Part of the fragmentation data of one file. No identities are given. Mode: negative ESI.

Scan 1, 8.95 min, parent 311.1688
m/e: 149.097, 183.011, 217.039, 275.973, 311.169
Abund: 2, 2, 1, 1, 100

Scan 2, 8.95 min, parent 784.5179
m/e: 66.971, 84.025, 253.218, 255.234, 267.234, 281.249, 444.811, 662.357, 686.514, 716.528
Abund: 6, 6, 15, 44, 7, 100, 7, 7, 9, 14

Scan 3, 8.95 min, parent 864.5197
m/e: 78.959, 96.970, 140.012, 196.038, 259.243, 281.249, 283.265, 284.269, 303.233, 304.236, 305.249, 480.311, 766.542, 767.547
Abund: 3, 4, 4, 3, 7, 3, 51, 2, 100, 3, 6, 7, 28, 2

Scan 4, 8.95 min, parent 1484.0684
m/e: 114.006, 222.033, 238.172, 244.234, 255.233, 281.249, 283.265, 303.233, 304.045, 321.814, 370.246, 446.029, 678.674, 716.526, 736.462, 766.540, 1117.212
Abund: 7, 7, 8, 7, 17, 100, 36, 93, 8, 8, 9, 9, 8, 37, 8, 48, 10

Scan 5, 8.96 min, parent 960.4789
m/e: 78.959, 96.969, 198.918, 281.249, 282.255, 478.292, 515.157, 742.544, 862.505, 958.771
Abund: 5, 13, 8, 100, 2, 3, 2, 29, 18, 2

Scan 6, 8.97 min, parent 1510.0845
m/e: 107.954, 108.867, 117.107, 130.726, 149.692, 172.227, 247.127, 259.242, 281.249, 283.264, 303.233, 392.827, 626.461, 742.541, 766.544, 1053.930, 1182.888, 1218.016
Abund: 3, 3, 3, 3, 3, 3, 3, 3, 100, 27, 56, 3, 3, 24, 27, 4, 4, 5

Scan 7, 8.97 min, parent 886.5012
m/e: 78.882, 78.958, 96.970, 283.265, 303.233, 341.994, 407.871, 438.356, 516.780, 522.217, 526.850, 550.182, 766.537, 838.764
Abund: 6, 6, 12, 63, 100, 6, 6, 6, 6, 6, 7, 6, 24, 7

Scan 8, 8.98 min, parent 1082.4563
m/e: 78.959, 96.969, 100.119, 113.925, 141.077, 198.918, 216.928, 283.264, 303.233, 705.189, 766.540, 886.497, 1056.221, 1076.068
Abund: 12, 20, 12, 11, 11, 16, 45, 15, 100, 13, 56, 56, 13, 13

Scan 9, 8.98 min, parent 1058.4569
m/e: 74.905, 78.959, 91.079, 95.908, 96.970, 105.906, 119.084, 168.143, 198.918, 216.928, 281.249, 715.459, 742.542, 862.505, 1048.198
Abund: 4, 10, 5, 5, 11, 5, 5, 5, 25, 41, 100, 6, 31, 49, 7

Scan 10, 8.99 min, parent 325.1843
m/e: 72.888, 78.084, 80.012, 84.972, 129.060, 137.953, 183.012, 325.185
Abund: 1, 1, 1, 1, 1, 1, 2, 100

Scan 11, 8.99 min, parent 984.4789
m/e: 78.958, 96.969, 187.982, 249.029, 283.264, 303.233, 473.700, 612.782, 766.539, 861.984, 886.497
Abund: 8, 24, 4, 5, 29, 100, 6, 5, 50, 7, 19

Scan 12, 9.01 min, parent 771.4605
m/e: 78.959, 96.960, 96.969, 149.099, 152.996, 255.233, 281.249, 391.227, 409.237, 417.241, 582.059, 673.484, 678.553
Abund: 26, 7, 7, 4, 62, 100, 91, 34, 9, 29, 5, 51, 5

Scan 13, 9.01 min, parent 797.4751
m/e: 63.912, 78.959, 97.962, 135.041, 152.996, 238.224, 254.949, 281.249, 281.278, 417.240, 435.251, 479.712, 547.410, 699.498
Abund: 3, 22, 4, 4, 36, 4, 4, 100, 4, 26, 8, 5, 4, 25

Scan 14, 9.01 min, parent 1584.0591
m/e: 135.221, 147.057, 153.354, 161.875, 163.245, 206.790, 246.583, 272.510, 281.249, 293.027, 511.077, 531.638, 742.544, 1053.727, 1164.692
Abund: 3, 3, 3, 3, 3, 4, 4, 4, 100, 4, 5, 5, 59, 5, 7

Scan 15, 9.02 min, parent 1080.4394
m/e: 78.959, 96.970, 101.008, 198.919, 281.249, 290.266, 300.866, 318.877, 413.960, 534.768, 742.544, 862.501, 964.440
Abund: 27, 11, 7, 10, 100, 8, 15, 14, 7, 7, 35, 15, 26

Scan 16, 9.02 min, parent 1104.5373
m/e: 78.959, 96.970, 154.193, 176.936, 194.947, 198.196, 418.828, 424.356, 514.284
Abund: 35, 100, 6, 13, 27, 6, 7, 6, 6

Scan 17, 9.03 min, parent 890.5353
m/e: 78.959, 96.970, 140.012, 152.996, 241.012, 283.265, 284.268, 303.234, 305.249, 307.265, 308.267, 309.280, 329.249, 432.748, 480.309, 506.328, 625.190, 792.558
Abund: 11, 6, 7, 7, 29, 89, 11, 90, 95, 63, 7, 46, 100, 6, 6, 7, 8, 92

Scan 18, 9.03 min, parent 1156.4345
m/e: 103.942, 198.917, 216.928, 225.132, 242.918, 281.249, 314.905, 423.048, 457.101, 519.855, 520.082, 727.358, 742.547, 862.503, 932.548, 1121.007
Abund: 10, 27, 100, 12, 13, 97, 17, 12, 12, 14, 12, 15, 15, 86, 14, 17

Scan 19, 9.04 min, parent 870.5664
m/e: 78.959, 96.970, 135.970, 262.847, 267.036, 355.141, 495.886, 544.928, 607.798
Abund: 28, 100, 6, 7, 8, 6, 6, 7, 8

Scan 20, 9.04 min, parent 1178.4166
m/e: 96.970, 128.067, 188.966, 198.917, 281.249, 300.866, 318.878, 547.814, 742.548, 964.454, 1011.461, 1038.956, 1087.537
Abund: 24, 15, 13, 45, 100, 54, 30, 15, 23, 29, 21, 16, 17

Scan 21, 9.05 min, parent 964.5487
m/e: 78.959, 96.970, 141.939, 144.907, 162.136, 176.936, 194.947, 486.874, 923.885
Abund: 24, 100, 3, 3, 3, 16, 6, 4, 4

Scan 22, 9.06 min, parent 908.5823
m/e: 76.937, 78.959, 80.872, 96.970, 260.102, 532.235, 831.328
Abund: 2, 36, 2, 100, 3, 3, 4

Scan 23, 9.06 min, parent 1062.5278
m/e: 78.959, 94.869, 96.970, 152.166, 176.936, 191.015, 194.946, 336.383, 765.208, 866.577
Abund: 35, 3, 100, 3, 22, 4, 19, 3, 4, 6

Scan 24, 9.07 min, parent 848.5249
m/e: 60.964, 78.959, 103.983, 151.898, 168.043, 194.887, 216.987, 305.249, 331.264, 345.779, 593.888, 750.548
Abund: 4, 6, 5, 5, 7, 5, 5, 45, 100, 6, 6, 28

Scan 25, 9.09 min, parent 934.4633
m/e: 64.961, 78.959, 96.970, 99.000, 164.957, 198.918, 216.930, 253.218, 255.232, 281.250, 283.265, 667.261, 716.529, 836.487, 916.578
Abund: 6, 19, 74, 7, 9, 9, 9, 100, 9, 18, 39, 9, 50, 31, 9

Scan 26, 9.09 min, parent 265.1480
m/e: 91.324, 96.960, 265.148
Abund: 5, 28, 100

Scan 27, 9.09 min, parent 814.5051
m/e: 78.959, 96.970, 140.012, 152.996, 253.217, 255.233, 279.233, 281.249, 283.265, 305.249, 307.264, 311.296, 419.257, 466.330, 480.310, 716.526, 727.531, 754.579
Abund: 9, 6, 5, 12, 100, 9, 4, 26, 52, 80, 4, 10, 4, 8, 4, 28, 8, 20

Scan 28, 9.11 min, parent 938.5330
m/e: 78.959, 83.991, 96.949, 96.970, 176.936, 194.947, 281.249, 283.266, 588.751, 742.544, 753.545
Abund: 24, 2, 2, 100, 14, 12, 9, 5, 2, 3, 3

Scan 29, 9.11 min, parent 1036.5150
m/e: 78.959, 96.970, 176.936, 194.946, 238.787, 251.168, 543.264, 840.549, 984.656
Abund: 38, 100, 26, 21, 4, 5, 5, 6, 5

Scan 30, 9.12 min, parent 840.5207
m/e: 78.959, 96.970, 152.996, 253.218, 255.233, 279.233, 281.249, 283.264, 305.249, 307.264, 309.280, 333.280, 337.312, 419.257, 437.268, 742.541, 753.547, 780.596
Abund: 27, 36, 38, 13, 10, 35, 100, 75, 46, 29, 5, 20, 12, 20, 10, 31, 22, 9

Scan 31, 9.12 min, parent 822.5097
m/e: 78.959, 96.970, 140.012, 305.249, 306.253, 418.275, 436.283, 724.532
Abund: 3, 3, 2, 100, 4, 4, 12, 20

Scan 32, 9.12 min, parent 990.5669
m/e: 78.959, 96.970, 158.995, 176.937, 194.946, 639.327, 743.044
Abund: 42, 100, 5, 10, 8, 8, 7

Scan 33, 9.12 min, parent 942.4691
m/e: 78.959, 96.970, 115.898, 135.022, 198.918, 216.928, 283.270, 293.744, 305.249, 362.829, 425.213, 436.283, 543.570, 577.488, 724.532, 844.496
Abund: 10, 19, 2, 2, 14, 4, 3, 3, 100, 3, 3, 13, 3, 3, 44, 23

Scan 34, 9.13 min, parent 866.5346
m/e: 78.959, 96.970, 152.996, 241.761, 279.233, 281.249, 303.234, 305.247, 307.265, 309.280, 331.263, 335.297, 337.311, 361.310, 473.306, 698.506, 768.559, 779.564
Abund: 24, 56, 20, 3, 13, 100, 3, 5, 94, 5, 3, 5, 21, 3, 3, 3, 31, 13

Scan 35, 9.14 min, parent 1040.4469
m/e: 78.959, 96.970, 198.918, 201.235, 216.929, 223.258, 305.249, 473.981, 698.051, 724.531, 844.487, 971.306
Abund: 9, 34, 31, 7, 67, 8, 100, 8, 9, 48, 60, 10

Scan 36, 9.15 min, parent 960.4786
m/e: 78.959, 96.970, 198.918, 216.929, 255.232, 279.233, 281.248, 283.265, 307.264, 459.900, 472.239, 542.462, 742.541, 862.505
Abund: 30, 44, 12, 29, 12, 80, 98, 28, 33, 9, 11, 10, 100, 43

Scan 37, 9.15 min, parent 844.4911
m/e: 78.959, 96.970, 159.163, 267.233, 269.249, 281.249, 295.264, 305.249, 361.836, 418.274, 436.283, 724.532, 751.149, 784.585
Abund: 5, 14, 4, 3, 4, 74, 41, 100, 3, 5, 14, 19, 3, 21

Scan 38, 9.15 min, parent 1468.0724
m/e: 140.012, 255.230, 279.234, 281.249, 305.249, 436.283, 502.950, 724.532, 742.544, 1392.864
Abund: 5, 8, 28, 31, 100, 9, 6, 51, 25, 6

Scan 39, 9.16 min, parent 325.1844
m/e: 98.712, 232.445, 240.419, 246.524, 325.185
Abund: 1, 1, 1, 1, 100

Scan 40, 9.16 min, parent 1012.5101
m/e: 78.959, 96.093, 96.970, 111.928, 176.936, 194.946, 358.994, 392.038, 706.979, 816.550
Abund: 27, 4, 100, 5, 24, 20, 4, 4, 5, 7

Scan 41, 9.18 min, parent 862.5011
m/e: 154.194, 279.233, 281.247, 283.264, 321.782, 413.480, 483.285, 742.540
Abund: 18, 100, 78, 33, 17, 18, 19, 32

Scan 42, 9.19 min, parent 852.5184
m/e: 66.903, 241.854, 269.248, 283.265, 291.234, 305.249, 543.291, 754.542
Abund: 6, 8, 13, 33, 100, 58, 9, 38

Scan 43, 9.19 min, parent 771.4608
m/e: 78.959, 87.939, 137.102, 152.996, 255.233, 281.248, 282.252, 283.256, 307.264, 308.269, 309.272, 335.221, 391.224, 417.243, 606.010, 673.486
Abund: 29, 8, 7, 39, 91, 100, 44, 15, 29, 50, 39, 8, 16, 33, 9, 53

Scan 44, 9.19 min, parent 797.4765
m/e: 67.032, 78.959, 96.960, 152.996, 154.807, 239.868, 281.249, 417.241, 479.807, 536.483, 699.500, 710.999, 762.141
Abund: 6, 10, 7, 48, 7, 8, 100, 33, 8, 10, 40, 7, 9

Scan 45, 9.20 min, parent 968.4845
m/e: 78.959, 81.019, 96.970, 176.937, 196.015, 198.919, 305.249, 369.839, 388.404, 462.301, 491.421, 590.815, 652.742, 730.006, 750.546, 831.607, 870.507
Abund: 19, 4, 48, 4, 4, 9, 100, 5, 5, 8, 5, 5, 5, 6, 49, 5, 24

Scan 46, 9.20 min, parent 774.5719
m/e: 78.959, 281.249, 327.234, 405.278, 406.281, 423.288, 687.536, 774.571
Abund: 24, 2, 5, 100, 4, 16, 30, 2

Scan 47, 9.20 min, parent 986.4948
m/e: 78.959, 96.970, 120.996, 197.861, 198.245, 198.919, 216.929, 235.129, 281.249, 307.265, 426.781, 768.559, 888.513
Abund: 8, 11, 7, 5, 6, 13, 12, 6, 53, 100, 7, 35, 11

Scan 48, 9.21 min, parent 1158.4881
m/e: 96.969, 176.935, 198.918, 216.929, 314.906, 870.033
Abund: 49, 5, 72, 100, 22, 7

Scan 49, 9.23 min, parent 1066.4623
m/e: 91.003, 96.970, 107.849, 198.919, 200.180, 216.929, 299.128, 305.249, 329.156, 469.097, 704.424, 750.547, 870.508
Abund: 14, 25, 11, 17, 11, 23, 14, 100, 17, 12, 14, 50, 53

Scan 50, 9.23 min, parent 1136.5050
m/e: 78.959, 96.969, 112.872, 176.936, 194.946, 204.761, 544.053, 842.570
Abund: 44, 100, 9, 41, 62, 9, 12, 43

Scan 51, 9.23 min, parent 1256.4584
m/e: 88.873, 96.970, 135.177, 152.029, 176.936, 194.020, 194.947, 198.918, 209.081, 216.928, 296.895, 314.907, 383.905, 416.670, 465.878, 506.301, 960.078
Abund: 5, 32, 5, 5, 8, 5, 6, 36, 6, 100, 6, 24, 6, 6, 8, 6, 6

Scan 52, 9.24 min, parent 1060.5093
m/e: 78.959, 96.970, 176.936, 194.947, 198.918, 216.928, 314.905, 370.368, 602.397, 693.354, 921.302, 951.801
Abund: 19, 50, 6, 5, 83, 100, 5, 3, 3, 4, 3, 3

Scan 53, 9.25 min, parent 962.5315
m/e: 78.959, 87.930, 96.970, 198.918, 199.966, 216.928, 252.893, 376.014, 434.147, 837.546, 873.231, 887.982
Abund: 30, 8, 76, 100, 8, 81, 8, 8, 9, 9, 8, 11

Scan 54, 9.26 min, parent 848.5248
m/e: 78.959, 96.970, 140.012, 305.249, 306.252, 444.290, 462.300, 750.547
Abund: 2, 2, 2, 100, 3, 5, 11, 23

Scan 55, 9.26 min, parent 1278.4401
m/e: 96.969, 198.918, 216.928, 300.867, 318.877, 336.888, 354.823, 537.504, 543.525, 633.103, 754.733, 951.645
Abund: 11, 12, 34, 73, 100, 61, 6, 7, 8, 6, 7, 8

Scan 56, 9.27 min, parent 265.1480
m/e: 85.986, 96.960, 143.191, 166.176, 265.148
Abund: 1, 32, 1, 1, 100

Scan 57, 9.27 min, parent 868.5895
m/e: 78.959, 96.970, 270.135, 282.251, 307.264, 308.264, 309.272, 446.766
Abund: 30, 100, 3, 4, 5, 3, 3, 2

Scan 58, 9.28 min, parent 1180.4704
m/e: 96.969, 109.888, 198.918, 216.928, 278.903, 300.866, 318.876, 336.887, 362.312
Abund: 13, 11, 18, 39, 10, 100, 87, 56, 10

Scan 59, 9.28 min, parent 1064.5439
m/e: 78.959, 96.970, 102.097, 176.936, 194.947, 355.394, 571.388, 641.314, 868.591, 912.716
Abund: 24, 100, 4, 23, 18, 5, 5, 4, 18, 5

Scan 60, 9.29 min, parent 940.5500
m/e: 78.959, 96.970, 176.936, 194.947, 842.561
Abund: 26, 100, 20, 14, 5

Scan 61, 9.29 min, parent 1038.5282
m/e: 78.959, 96.970, 176.936, 194.947, 842.571
Abund: 35, 100, 26, 28, 15

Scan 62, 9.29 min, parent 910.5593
m/e: 78.959, 96.970, 107.930, 154.154, 164.957, 532.170, 672.761
Abund: 16, 100, 7, 9, 61, 9, 9

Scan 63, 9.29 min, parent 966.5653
m/e: 74.907, 78.959, 90.008, 96.970, 176.937, 194.947, 298.170, 320.688, 473.540, 481.137, 613.761, 671.721, 713.940
Abund: 2, 26, 2, 100, 22, 13, 2, 3, 2, 3, 3, 3, 2

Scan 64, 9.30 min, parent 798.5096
m/e: 78.959, 96.970, 255.233, 281.249, 282.251, 403.262, 418.274, 436.284, 444.292, 462.300, 700.531, 701.532
Abund: 8, 6, 71, 100, 7, 6, 2, 6, 2, 4, 38, 2

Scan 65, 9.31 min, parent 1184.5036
m/e: 96.969, 188.243, 198.918, 216.929, 314.906, 705.651
Abund: 26, 7, 60, 100, 26, 8

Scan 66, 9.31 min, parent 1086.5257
m/e: 78.959, 96.970, 143.114, 194.949, 198.918, 216.929, 325.008, 356.394, 530.030, 558.814
Abund: 11, 55, 6, 8, 65, 100, 6, 6, 7, 6

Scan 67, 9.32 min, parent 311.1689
m/e: 130.044, 138.144, 183.012, 311.169
Abund: 1, 1, 3, 100

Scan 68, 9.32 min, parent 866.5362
m/e: 78.959, 96.970, 140.012, 152.996, 196.038, 279.233, 281.249, 283.264, 305.249, 307.264, 309.279, 480.311, 768.560, 769.571, 779.565
Abund: 9, 13, 3, 2, 5, 13, 14, 38, 100, 20, 6, 5, 32, 2, 2

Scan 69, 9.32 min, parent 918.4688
m/e: 78.959, 96.970, 152.995, 164.009, 198.918, 216.929, 241.013, 255.234, 281.249, 436.280, 698.715, 700.528, 804.574, 820.487
Abund: 11, 32, 2, 3, 13, 5, 9, 20, 100, 3, 3, 39, 3, 18

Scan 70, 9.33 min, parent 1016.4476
m/e: 78.959, 96.970, 198.918, 216.928, 221.909, 226.251, 239.176, 255.233, 281.248, 378.950, 436.287, 493.828, 631.987, 633.801, 665.592, 700.533, 780.774, 820.493
Abund: 7, 32, 36, 55, 6, 6, 6, 9, 100, 7, 7, 7, 6, 7, 7, 39, 6, 54

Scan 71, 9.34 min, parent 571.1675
m/e: 53.982, 233.956, 285.014, 473.190, 485.318
Abund: 2, 4, 3, 100, 4

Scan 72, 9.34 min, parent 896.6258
m/e: 78.959, 96.970, 255.233, 281.249, 512.666, 700.533
Abund: 32, 100, 4, 15, 2, 10

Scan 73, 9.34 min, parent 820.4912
m/e: 96.970, 139.112, 166.846, 243.726, 255.233, 281.249, 436.284, 700.534, 753.869
Abund: 4, 2, 2, 2, 14, 100, 4, 15, 2

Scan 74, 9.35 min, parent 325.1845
m/e: 58.983, 140.136, 183.012, 197.846, 325.185
Abund: 1, 1, 2, 1, 100

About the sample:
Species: Homo sapiens
Acquired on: Thermo Q Exactive Orbitrap
Sample: strain: LNCaP AI; extract: butanol-methanol (1:1); method: negative polarity, reversed-phase C18; material: LNCaP AI cells; chromatography: Reversed phase; Acquity CSH C18 (100 x 2.1mm, 1.7um)
Study: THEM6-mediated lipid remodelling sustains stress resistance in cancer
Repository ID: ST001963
